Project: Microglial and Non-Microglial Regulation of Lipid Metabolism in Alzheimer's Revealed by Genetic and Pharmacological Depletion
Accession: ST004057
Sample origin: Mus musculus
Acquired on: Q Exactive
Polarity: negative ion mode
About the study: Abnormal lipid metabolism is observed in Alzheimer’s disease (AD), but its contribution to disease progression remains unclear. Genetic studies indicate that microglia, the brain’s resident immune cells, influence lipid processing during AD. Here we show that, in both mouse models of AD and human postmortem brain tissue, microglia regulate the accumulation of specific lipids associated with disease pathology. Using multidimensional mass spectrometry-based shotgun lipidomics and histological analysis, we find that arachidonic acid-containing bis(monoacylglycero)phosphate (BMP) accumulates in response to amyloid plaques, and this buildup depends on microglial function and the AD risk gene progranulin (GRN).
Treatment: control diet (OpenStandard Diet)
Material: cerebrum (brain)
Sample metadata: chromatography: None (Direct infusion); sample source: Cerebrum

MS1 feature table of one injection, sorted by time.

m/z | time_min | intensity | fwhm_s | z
728.375 | 3.85 | 8.9e3 | 2 | -
791.936 | 3.86 | 2.4e4 | 3 | -
860.432 | 3.86 | 1.6e4 | 12 | -
893.535 | 3.86 | 9.5e3 | 4 | -
593.951 | 3.87 | 8.9e3 | 7 | -
713.491 | 3.88 | 7.8e3 | 3 | -
691.525 | 3.89 | 1.2e4 | 4 | -
743.540 | 3.89 | 1.0e4 | 4 | -
784.483 | 3.89 | 9.8e3 | 5 | -
794.567 | 3.90 | 1.3e4 | 13 | -
554.344 | 3.90 | 1.0e4 | 6 | -
880.941 | 3.90 | 1.0e4 | 5 | -
609.452 | 3.90 | 9.4e3 | 7 | -
759.534 | 3.90 | 9.3e3 | 5 | -
618.446 | 3.93 | 1.1e4 | 3 | -
906.924 | 3.93 | 8.5e3 | 3 | -
778.899 | 3.94 | 1.1e4 | 3 | -
614.462 | 3.94 | 9.7e3 | 4 | -
871.947 | 3.95 | 1.3e4 | 5 | -
982.861 | 3.95 | 1.2e4 | 5 | -
887.476 | 3.95 | 1.1e4 | 4 | -
575.955 | 3.95 | 1.1e4 | 10 | -
922.918 | 3.95 | 1.0e4 | 16 | -
598.707 | 3.95 | 8.8e3 | 8 | -
645.910 | 3.95 | 8.7e3 | 4 | -
796.985 | 3.95 | 8.3e3 | 3 | -
608.459 | 3.95 | 7.9e3 | 6 | -
566.951 | 3.97 | 1.0e4 | 4 | -
